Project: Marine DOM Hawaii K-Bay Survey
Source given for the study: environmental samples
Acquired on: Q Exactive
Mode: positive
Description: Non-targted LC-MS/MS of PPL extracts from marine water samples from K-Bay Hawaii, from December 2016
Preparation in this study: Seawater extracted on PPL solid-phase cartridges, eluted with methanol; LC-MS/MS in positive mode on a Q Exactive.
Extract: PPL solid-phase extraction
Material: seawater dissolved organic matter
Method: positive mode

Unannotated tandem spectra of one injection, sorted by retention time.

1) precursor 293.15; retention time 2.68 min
293.150 (999) 275.139 (242)
276.123 (236) 247.145 (103)
275.102 (92) 276.087 (88)
230.119 (73) 248.127 (70)
157.086 (69) 258.112 (63)
248.092 (63) 204.102 (60)
85.029 (60) 277.118 (53)
202.087 (49) 216.123 (48)
124.076 (46) 206.118 (41)
111.044 (40) 230.082 (40)
138.055 (39) 262.107 (39)
249.124 (38) 173.097 (38)
177.076 (37) 109.065 (36)
247.109 (35) 202.124 (33)

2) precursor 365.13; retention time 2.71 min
365.130 (999) 348.111 (423)
174.113 (349) 347.122 (301)
194.129 (275) 348.150 (238)
349.138 (237) 302.104 (174)
347.161 (173) 301.109 (172)
303.133 (163) 319.122 (161)
305.112 (154) 201.091 (145)
320.118 (136) 140.069 (131)
321.145 (128) 164.071 (128)
175.076 (121) 101.060 (121)
83.050 (114) 213.092 (112)
273.114 (110) 95.049 (109)
99.044 (109) 121.065 (108)
109.066 (104) 258.114 (104)

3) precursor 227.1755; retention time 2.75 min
100.112 (999) 227.176 (409)
209.165 (285) 101.115 (78)
210.168 (52) 83.086 (40)

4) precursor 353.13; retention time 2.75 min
353.129 (999) 335.122 (795)
336.110 (747) 290.104 (389)
318.098 (288) 289.110 (278)
308.114 (272) 309.144 (254)
317.107 (236) 336.148 (224)
307.124 (218) 291.134 (206)
246.112 (205) 337.138 (203)
232.097 (187) 262.109 (185)
256.154 (182) 321.109 (181)
201.091 (179) 244.098 (176)
187.075 (164) 271.097 (161)
292.119 (160) 230.141 (153)
243.103 (150) 335.160 (149)
337.098 (148) 173.096 (148)

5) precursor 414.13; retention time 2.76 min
379.099 (999) 333.097 (748)
397.109 (720) 361.129 (619)
361.092 (576) 351.107 (525)
305.102 (397) 379.141 (337)
259.097 (336) 333.134 (333)
201.091 (332) 245.081 (330)
315.122 (322) 287.091 (316)
243.102 (309) 99.044 (308)
287.127 (306) 83.049 (294)
229.086 (288) 315.086 (281)
175.076 (279) 271.097 (266)
215.107 (263) 380.138 (263)
215.070 (259) 127.039 (257)
273.075 (250) 291.087 (243)

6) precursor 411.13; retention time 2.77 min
393.121 (999) 377.126 (998)
394.109 (985) 395.140 (818)
331.119 (745) 347.113 (737)
349.134 (615) 375.113 (584)
329.104 (573) 376.142 (570)
366.118 (540) 348.109 (519)
213.091 (516) 394.156 (509)
303.124 (508) 285.112 (502)
111.044 (491) 302.106 (461)
359.114 (454) 239.107 (447)
243.102 (445) 376.104 (444)
215.107 (439) 189.092 (438)
365.126 (424) 255.102 (422)
367.150 (407) 249.158 (379)

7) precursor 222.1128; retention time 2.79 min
222.112 (999) 117.055 (511)
204.102 (303) 163.076 (248)
178.122 (159) 119.049 (140)
163.039 (137) 190.086 (134)
155.070 (117) 176.107 (111)
176.981 (95) 91.054 (92)
95.049 (87) 178.086 (87)
199.997 (86) 205.135 (84)
204.138 (74) 127.075 (74)
177.090 (71) 135.044 (70)
135.081 (67) 107.085 (65)
149.024 (64) 141.055 (63)
87.044 (63) 89.060 (59)
205.049 (59) 99.044 (58)

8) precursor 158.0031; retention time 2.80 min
125.003 (999) 106.992 (438)
97.008 (409) 128.951 (320)
146.961 (218) 135.945 (159)
153.956 (124) 78.997 (96)
125.961 (83) 90.948 (74)
88.969 (59) 107.950 (49)
95.086 (25) 114.972 (24)
98.097 (22) 97.065 (21)

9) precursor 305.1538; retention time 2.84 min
305.156 (999) 271.081 (19)
288.126 (19) 288.160 (17)
274.145 (14) 261.123 (12)
197.081 (11) 225.076 (11)
259.106 (11) 288.087 (10)
181.086 (10) 287.100 (10)
207.065 (10) 287.138 (10)
253.108 (10) 95.049 (10)
81.070 (9) 163.076 (6)
123.080 (6) 253.071 (5)
111.044 (5) 145.100 (5)
218.122 (5) 211.060 (5)
101.060 (5)

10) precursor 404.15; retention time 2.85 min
323.113 (999) 351.108 (990)
387.112 (926) 305.102 (914)
263.092 (811) 369.119 (796)
259.097 (679) 87.044 (603)
147.081 (545) 333.098 (524)
277.107 (460) 309.096 (459)
231.101 (458) 121.065 (438)
359.117 (433) 205.086 (424)
203.071 (410) 175.075 (408)
359.158 (400) 324.114 (375)
95.049 (372) 323.077 (371)
245.080 (365) 235.094 (289)
369.076 (265) 97.065 (261)
173.096 (260) 149.096 (259)

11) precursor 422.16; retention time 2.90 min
405.120 (999) 404.139 (577)
359.115 (522) 387.107 (448)
377.129 (426) 249.158 (328)
313.106 (319) 331.119 (295)
391.112 (275) 269.118 (263)
405.170 (255) 111.044 (233)
197.164 (221) 406.161 (213)
285.112 (212) 243.101 (209)
197.096 (195) 387.156 (181)
124.076 (143) 273.112 (140)
95.049 (140) 159.081 (138)
255.102 (137) 99.044 (135)
271.096 (133) 299.092 (132)
229.086 (128) 83.049 (127)

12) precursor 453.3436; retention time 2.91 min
227.176 (999) 100.112 (427)
209.165 (220) 228.179 (161)
210.169 (33) 101.115 (20)

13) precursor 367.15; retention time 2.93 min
367.145 (999) 350.126 (823)
349.139 (582) 304.120 (386)
332.114 (380) 349.094 (339)
322.131 (338) 303.126 (281)
331.123 (276) 173.096 (260)
231.101 (253) 350.088 (253)
351.111 (238) 243.102 (230)
335.124 (229) 286.109 (226)
201.091 (220) 215.107 (218)
321.138 (207) 189.092 (206)
333.100 (198) 187.075 (194)
285.113 (194) 290.104 (193)
305.107 (186) 83.049 (184)
213.091 (183) 275.094 (180)

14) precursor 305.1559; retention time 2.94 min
305.156 (999) 271.081 (13)
287.138 (10) 288.160 (10)
288.125 (10) 225.076 (9)
253.071 (8) 261.122 (7)
287.101 (7) 122.060 (7)
179.070 (6)

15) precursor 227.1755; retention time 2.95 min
100.112 (999) 227.176 (412)
209.165 (294) 101.115 (76)
210.168 (49) 83.086 (43)

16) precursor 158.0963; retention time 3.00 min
158.097 (999) 125.003 (371)
106.992 (162) 97.008 (159)
128.951 (127) 146.961 (87)
135.945 (63) 153.956 (48)
78.997 (35) 125.961 (29)
90.948 (25) 98.097 (24)
88.969 (23) 107.951 (22)
114.972 (12) 148.019 (9)
95.086 (9) 108.958 (8)

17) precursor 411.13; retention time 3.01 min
377.125 (999) 394.108 (926)
395.140 (869) 393.118 (835)
376.099 (682) 394.162 (672)
359.114 (665) 376.147 (634)
347.116 (620) 348.109 (590)
365.126 (588) 349.133 (557)
285.112 (552) 375.111 (517)
331.120 (507) 227.107 (505)
348.147 (495) 213.092 (487)
257.117 (481) 329.103 (472)
215.107 (467) 189.091 (451)
301.107 (450) 111.044 (449)
366.120 (438) 377.086 (426)
201.092 (418) 173.097 (416)

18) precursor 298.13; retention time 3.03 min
298.128 (999) 252.123 (256)
280.118 (247) 135.102 (244)
224.129 (235) 149.117 (228)
235.095 (221) 281.106 (221)
217.086 (208) 165.091 (184)
234.112 (180) 207.100 (178)
192.102 (178) 189.092 (172)
89.060 (167) 119.086 (165)
147.080 (160) 263.090 (156)
163.076 (151) 161.096 (147)
135.080 (144) 145.101 (144)
193.086 (142) 95.049 (139)
220.098 (137) 238.107 (135)
105.070 (135) 175.075 (132)

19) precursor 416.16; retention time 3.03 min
381.118 (999) 363.108 (904)
172.097 (739) 335.113 (719)
317.102 (622) 89.060 (554)
154.086 (539) 289.107 (489)
245.150 (455) 271.097 (442)
353.124 (387) 229.087 (358)
382.118 (357) 243.102 (351)
363.146 (342) 273.113 (338)
133.086 (337) 275.092 (326)
345.135 (326) 83.049 (319)
149.060 (312) 317.139 (285)
345.098 (283) 257.118 (280)
307.119 (275) 187.076 (274)
399.160 (264) 135.081 (263)

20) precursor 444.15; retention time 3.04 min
409.107 (999) 363.105 (892)
391.096 (775) 345.097 (737)
391.146 (622) 381.118 (604)
409.152 (576) 317.102 (516)
111.044 (493) 345.134 (468)
427.121 (429) 373.130 (426)
83.049 (424) 187.076 (393)
349.092 (367) 201.092 (350)
271.098 (345) 229.086 (336)
392.105 (333) 153.055 (322)
154.086 (320) 299.091 (317)
159.080 (315) 227.107 (314)
363.147 (313) 147.080 (307)
321.097 (306) 373.090 (279)

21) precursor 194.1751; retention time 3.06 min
135.044 (999) 138.066 (145)
177.103 (103) 136.048 (102)
107.049 (88) 149.096 (84)
136.076 (74) 176.107 (63)
107.085 (63) 121.065 (61)
150.092 (55) 149.060 (55)
176.071 (54) 166.122 (52)
148.076 (52) 135.080 (49)
79.055 (43) 177.091 (40)
93.070 (37) 178.087 (36)
105.070 (35) 167.070 (34)
121.101 (33) 91.054 (29)
123.080 (28) 89.060 (28)
163.087 (24) 177.067 (24)

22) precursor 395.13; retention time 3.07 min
378.117 (999) 377.131 (794)
332.115 (488) 331.120 (435)
350.125 (390) 359.113 (372)
313.107 (333) 379.149 (326)
351.154 (317) 361.131 (292)
360.112 (289) 213.091 (253)
315.123 (251) 227.107 (249)
378.160 (248) 173.096 (246)
318.099 (239) 333.137 (239)
285.113 (231) 199.112 (230)
111.044 (228) 99.044 (228)
269.118 (224) 289.111 (224)
288.123 (221) 271.097 (217)
109.065 (217) 241.087 (216)

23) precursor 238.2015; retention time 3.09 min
220.098 (999) 193.085 (959)
206.081 (744) 179.069 (661)
161.096 (598) 107.086 (536)
194.118 (527) 220.130 (524)
147.081 (516) 117.091 (504)
105.070 (478) 133.101 (461)
211.093 (457) 123.080 (453)
93.070 (445) 133.065 (438)
95.049 (437) 83.049 (435)
175.075 (433) 135.080 (429)
89.060 (422) 119.086 (415)
153.051 (415) 91.054 (408)
222.113 (405) 133.086 (400)
178.086 (386) 192.102 (381)

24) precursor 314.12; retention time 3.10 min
296.113 (999) 314.123 (886)
233.081 (857) 279.088 (819)
279.118 (675) 251.090 (658)
205.087 (629) 177.091 (533)
163.076 (517) 191.070 (516)
233.117 (505) 297.097 (491)
175.076 (456) 107.086 (452)
191.107 (429) 189.091 (420)
151.076 (411) 209.081 (406)
223.097 (406) 119.086 (400)
161.096 (399) 250.108 (398)
261.077 (385) 207.102 (381)
268.119 (378) 121.065 (372)
105.070 (371) 95.049 (348)

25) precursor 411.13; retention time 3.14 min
377.124 (999) 394.107 (902)
393.116 (827) 348.109 (791)
395.141 (657) 329.102 (634)
347.111 (606) 301.107 (593)
331.119 (591) 359.113 (570)
375.107 (568) 394.161 (533)
376.107 (515) 285.112 (514)
376.149 (508) 349.130 (483)
313.107 (483) 111.044 (451)
303.125 (449) 245.081 (439)
287.128 (424) 95.049 (420)
199.112 (419) 241.123 (418)
201.091 (402) 366.123 (396)
83.049 (391) 255.102 (359)

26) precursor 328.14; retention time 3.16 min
311.114 (999) 293.102 (978)
328.141 (977) 265.106 (852)
247.096 (701) 275.091 (639)
219.101 (620) 310.128 (534)
203.107 (528) 89.060 (497)
177.091 (479) 109.065 (453)
191.071 (439) 251.092 (428)
205.086 (424) 191.107 (421)
201.091 (407) 98.984 (397)
161.096 (387) 233.082 (374)
187.075 (367) 147.080 (367)
189.091 (366) 151.076 (365)
163.076 (363) 310.092 (355)
283.122 (351) 159.081 (342)

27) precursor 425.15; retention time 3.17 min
425.145 (999) 407.139 (652)
408.128 (641) 391.104 (604)
373.132 (499) 409.160 (494)
362.127 (468) 361.131 (452)
390.119 (431) 345.132 (430)
391.150 (423) 389.127 (406)
327.122 (384) 363.109 (349)
373.091 (325) 345.098 (312)
343.121 (311) 201.091 (298)
227.107 (296) 317.103 (296)
271.097 (286) 111.044 (278)
316.124 (274) 317.140 (273)
299.128 (270) 255.102 (270)
315.122 (270) 408.175 (263)

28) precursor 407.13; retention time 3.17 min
407.136 (999) 390.117 (284)
389.125 (247) 390.167 (231)
344.116 (161) 391.148 (159)
95.049 (156) 345.139 (135)
361.132 (133) 109.065 (131)
283.094 (131) 343.120 (130)
227.107 (124) 373.137 (122)
315.126 (115) 201.091 (108)
173.097 (105) 344.153 (103)
372.105 (97) 371.117 (69)
177.091 (69) 362.127 (68)
159.081 (65) 123.081 (65)
135.080 (64) 139.075 (63)
223.114 (63) 137.060 (62)

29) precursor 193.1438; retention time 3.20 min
135.044 (999) 117.091 (213)
176.070 (139) 148.075 (96)
136.076 (76) 176.106 (66)
107.049 (56) 119.086 (47)
105.070 (41) 150.092 (35)
91.054 (33) 170.974 (32)
166.123 (31) 147.080 (30)
134.060 (28) 133.101 (27)
141.971 (26) 133.065 (26)
149.060 (24) 93.070 (22)
175.076 (22) 166.087 (22)
81.070 (21)

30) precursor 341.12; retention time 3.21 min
341.122 (999) 324.109 (708)
324.144 (472) 323.116 (446)
278.104 (416) 307.118 (414)
306.098 (399) 189.091 (379)
277.108 (372) 296.114 (362)
259.097 (360) 325.130 (332)
231.102 (326) 305.102 (310)
175.075 (290) 289.106 (288)
261.112 (283) 173.096 (276)
234.112 (272) 217.085 (266)
215.107 (260) 177.091 (259)
161.096 (254) 147.081 (236)
323.157 (234) 123.080 (227)
191.107 (227) 264.088 (226)

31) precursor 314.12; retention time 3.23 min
296.113 (999) 205.086 (914)
297.097 (884) 251.090 (873)
279.087 (855) 314.125 (819)
191.070 (785) 233.081 (724)
279.120 (713) 161.096 (683)
177.091 (608) 250.107 (607)
163.075 (597) 233.116 (574)
149.060 (477) 109.065 (466)
219.066 (466) 165.092 (465)
121.065 (462) 278.103 (461)
236.093 (457) 269.103 (453)
268.118 (448) 223.097 (446)
145.065 (436) 119.086 (427)
261.076 (423) 298.130 (417)

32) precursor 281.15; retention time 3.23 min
281.148 (999) 264.123 (956)
190.086 (219) 218.117 (215)
236.128 (209) 263.140 (198)
204.102 (166) 246.113 (159)
264.088 (158) 236.092 (142)
250.107 (140) 147.080 (137)
119.085 (129) 232.097 (128)
217.086 (123) 145.101 (112)
124.076 (111) 249.123 (111)
161.096 (111) 105.070 (108)
218.082 (106) 155.070 (101)
263.096 (101) 162.091 (99)
175.075 (99) 264.159 (96)
189.091 (95) 176.107 (94)

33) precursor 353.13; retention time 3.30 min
336.109 (999) 335.119 (888)
336.145 (690) 308.114 (604)
318.098 (504) 289.108 (481)
290.104 (480) 307.122 (475)
317.105 (434) 173.096 (433)
335.157 (430) 337.134 (430)
318.135 (404) 201.091 (394)
291.126 (368) 309.145 (353)
319.119 (349) 273.111 (346)
215.107 (344) 157.101 (341)
159.080 (331) 187.075 (324)
203.107 (324) 185.097 (317)
246.112 (316) 199.113 (308)
271.097 (295) 275.093 (294)

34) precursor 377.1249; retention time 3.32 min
360.147 (999) 360.106 (911)
359.121 (835) 359.159 (786)
343.101 (771) 163.075 (732)
109.065 (694) 280.191 (642)
153.054 (631) 314.103 (602)
95.049 (585) 325.092 (555)
345.146 (545) 361.141 (536)
121.065 (531) 173.096 (494)
325.126 (486) 331.121 (479)
189.091 (458) 113.060 (454)
267.138 (451) 199.112 (449)
93.070 (431) 97.065 (424)
215.107 (416) 135.080 (405)
217.068 (398) 247.095 (352)

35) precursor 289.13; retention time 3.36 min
289.126 (999) 255.087 (27)
109.065 (26) 209.081 (26)
227.092 (23) 167.071 (22)
147.081 (20) 237.113 (20)
95.049 (19) 271.108 (19)
125.060 (18) 271.143 (18)
113.060 (18) 273.129 (18)
105.070 (17) 107.086 (17)
155.071 (17) 181.087 (17)
123.081 (17) 255.123 (16)
83.049 (16) 151.076 (16)
165.092 (16) 195.066 (16)
163.076 (15) 272.165 (15)
149.096 (15) 191.071 (15)

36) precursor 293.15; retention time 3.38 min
293.149 (999) 276.123 (469)
258.112 (392) 275.139 (274)
230.118 (237) 248.128 (174)
262.105 (105) 124.075 (92)
216.103 (92) 276.088 (86)
234.112 (83) 247.147 (77)
202.122 (72) 136.076 (70)
188.107 (67) 261.123 (65)
248.093 (65) 247.097 (63)
233.129 (59) 204.102 (57)
173.096 (57) 159.081 (56)
138.092 (54) 176.107 (54)
110.060 (54) 249.126 (54)
159.117 (53) 275.099 (53)

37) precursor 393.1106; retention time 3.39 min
393.116 (999) 155.081 (587)
197.093 (519) 376.143 (519)
167.082 (368) 96.044 (338)
138.055 (290) 375.106 (282)
375.154 (269) 137.071 (260)
125.070 (251) 348.147 (219)
256.129 (209) 349.135 (207)
329.103 (199) 329.140 (192)
347.116 (191) 358.132 (189)
330.100 (180) 376.103 (176)
196.108 (174) 175.075 (172)
95.049 (169) 330.134 (167)
97.028 (166) 109.065 (159)
377.130 (156) 311.127 (154)

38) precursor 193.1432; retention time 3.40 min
135.044 (999) 117.091 (357)
176.071 (89) 176.107 (67)
119.086 (67) 148.076 (65)
107.049 (61) 147.080 (51)
166.123 (45) 147.117 (41)
105.070 (39) 123.080 (37)
118.094 (37) 133.065 (37)
152.071 (32) 150.091 (31)
136.076 (30) 134.060 (29)
93.070 (28) 99.080 (27)
91.054 (27) 165.091 (26)
79.054 (26) 149.059 (25)
148.112 (24) 133.101 (24)
170.973 (23) 81.070 (22)

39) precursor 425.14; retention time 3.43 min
425.144 (999) 408.124 (834)
407.138 (675) 345.135 (610)
373.129 (599) 391.145 (588)
391.095 (570) 409.159 (520)
343.118 (468) 361.130 (456)
227.106 (436) 389.125 (410)
362.124 (386) 315.121 (375)
299.128 (370) 327.123 (355)
273.112 (355) 301.106 (353)
390.124 (345) 363.146 (337)
345.096 (320) 211.111 (310)
409.110 (304) 95.049 (287)
201.091 (284) 109.065 (279)
301.143 (272) 121.065 (272)

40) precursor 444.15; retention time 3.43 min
409.112 (999) 409.151 (760)
363.104 (695) 363.147 (675)
345.133 (654) 391.094 (606)
391.145 (600) 317.102 (573)
381.115 (511) 327.122 (466)
111.044 (440) 271.096 (425)
373.128 (414) 335.113 (406)
427.119 (394) 229.086 (339)
427.162 (329) 157.101 (327)
201.091 (327) 410.115 (326)
83.049 (318) 137.059 (306)
231.101 (306) 321.096 (306)
109.065 (304) 135.080 (299)
345.096 (288) 95.049 (284)

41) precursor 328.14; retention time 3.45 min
117.055 (999) 293.102 (997)
265.105 (971) 328.139 (833)
247.097 (760) 219.101 (726)
311.113 (682) 310.128 (631)
275.093 (537) 275.125 (534)
177.091 (514) 205.086 (451)
201.090 (424) 293.138 (416)
135.080 (404) 233.080 (398)
89.060 (397) 161.096 (397)
203.106 (393) 163.075 (392)
251.088 (384) 282.133 (370)
175.112 (365) 191.106 (364)
191.070 (358) 123.080 (357)
159.080 (356) 173.096 (356)

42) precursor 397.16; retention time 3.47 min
381.115 (999) 380.133 (933)
363.105 (851) 362.125 (817)
379.146 (772) 317.102 (770)
227.108 (767) 363.149 (721)
345.132 (718) 345.102 (663)
299.127 (655) 335.114 (652)
361.131 (645) 315.122 (639)
201.091 (618) 273.112 (616)
231.100 (576) 189.091 (569)
271.099 (567) 317.138 (563)
215.107 (563) 333.135 (551)
289.106 (543) 217.086 (531)
213.092 (530) 241.122 (524)
381.157 (521) 203.107 (521)

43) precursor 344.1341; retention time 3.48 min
309.096 (999) 281.102 (759)
291.122 (730) 263.091 (696)
235.095 (633) 327.105 (553)
309.132 (547) 263.127 (520)
217.087 (513) 221.080 (498)
245.116 (478) 148.112 (459)
163.076 (449) 291.086 (440)
175.075 (415) 161.096 (400)
177.091 (381) 109.065 (378)
95.049 (372) 203.070 (372)
245.081 (368) 205.086 (361)
151.075 (351) 193.086 (349)
207.101 (340) 145.101 (336)
191.107 (330) 131.086 (325)

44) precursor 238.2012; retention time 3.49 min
193.085 (999) 117.091 (881)
193.143 (791) 175.076 (583)
105.070 (549) 151.076 (515)
179.069 (509) 221.079 (496)
161.096 (495) 123.080 (487)
175.112 (478) 220.095 (474)
222.112 (469) 119.086 (468)
83.049 (465) 109.065 (462)
133.101 (462) 133.065 (460)
135.081 (454) 147.081 (448)
122.060 (441) 165.091 (426)
121.065 (402) 95.049 (400)
194.117 (394) 91.055 (389)
163.076 (387) 107.086 (387)

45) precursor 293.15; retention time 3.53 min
293.149 (999) 276.122 (985)
275.139 (339) 248.128 (243)
230.117 (206) 262.106 (107)
261.122 (80) 276.088 (76)
247.147 (71) 249.160 (70)
258.111 (69) 216.102 (64)
220.097 (59) 248.092 (58)
202.123 (58) 202.086 (57)
124.076 (56) 234.114 (56)
231.149 (56) 187.112 (54)
232.133 (52) 159.117 (52)
159.081 (50) 136.076 (50)
249.125 (49) 247.096 (48)
257.128 (47) 110.060 (47)

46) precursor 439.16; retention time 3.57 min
439.165 (999) 405.111 (779)
377.121 (481) 423.121 (474)
422.145 (472) 359.112 (456)
404.141 (422) 387.108 (368)
421.156 (338) 376.142 (332)
297.111 (324) 403.142 (322)
313.142 (317) 405.160 (316)
375.107 (298) 359.151 (291)
313.106 (288) 341.139 (288)
241.122 (286) 159.081 (283)
331.121 (281) 227.107 (281)
387.145 (278) 269.118 (273)
287.091 (271) 315.121 (270)
421.110 (261) 215.106 (257)

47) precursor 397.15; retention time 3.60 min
397.148 (999) 380.133 (562)
363.103 (505) 362.127 (428)
381.113 (420) 363.149 (412)
361.130 (411) 335.112 (408)
317.138 (392) 379.148 (387)
317.101 (384) 273.112 (381)
333.135 (369) 345.134 (366)
315.122 (360) 227.107 (327)
334.131 (326) 299.127 (316)
213.091 (316) 271.096 (297)
201.091 (291) 229.086 (279)
185.096 (270) 345.096 (267)
215.107 (260) 199.112 (258)
255.100 (255) 289.107 (251)

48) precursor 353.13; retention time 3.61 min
336.108 (999) 335.115 (863)
336.146 (797) 290.104 (692)
289.108 (594) 318.098 (518)
337.130 (510) 307.119 (500)
319.118 (458) 318.135 (430)
290.140 (409) 157.101 (405)
243.100 (402) 229.086 (400)
215.107 (400) 245.117 (398)
308.116 (386) 201.091 (378)
308.144 (374) 173.096 (373)
187.075 (367) 271.098 (359)
317.104 (353) 273.112 (350)
309.145 (340) 335.156 (340)
199.112 (338) 189.091 (336)

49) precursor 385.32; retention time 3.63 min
340.260 (999) 322.249 (764)
341.263 (313) 209.165 (311)
323.252 (205) 227.176 (147)
96.081 (113) 114.091 (98)
351.107 (66) 351.145 (56)
305.101 (53) 323.112 (52)
333.133 (52) 210.168 (50)
369.114 (45) 333.096 (42)
287.128 (41) 113.107 (41)
231.102 (40) 226.192 (36)
305.138 (33) 277.107 (32)
369.160 (31) 368.133 (31)
287.091 (31) 259.096 (31)
189.091 (30) 215.108 (27)

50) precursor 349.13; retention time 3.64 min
349.132 (999) 332.113 (273)
331.121 (269) 332.151 (197)
304.117 (156) 285.113 (152)
331.162 (146) 215.107 (136)
157.101 (134) 201.091 (118)
147.080 (118) 303.125 (116)
83.049 (115) 109.065 (114)
269.103 (111) 286.108 (106)
125.060 (104) 171.117 (104)
243.101 (102) 185.096 (101)
305.147 (99) 93.070 (98)
169.101 (97) 123.081 (95)
333.143 (95) 313.110 (93)
163.075 (93) 187.112 (93)

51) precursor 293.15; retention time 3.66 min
276.122 (999) 293.149 (762)
248.128 (291) 230.118 (231)
275.138 (224) 276.089 (97)
258.113 (91) 204.139 (80)
250.144 (79) 202.123 (75)
248.091 (73) 124.076 (73)
173.096 (72) 110.060 (71)
247.143 (70) 262.107 (69)
155.107 (67) 159.080 (67)
261.123 (64) 234.113 (64)
131.086 (63) 136.076 (62)
220.097 (61) 138.091 (60)
188.107 (59) 275.097 (58)
204.102 (58) 145.101 (58)
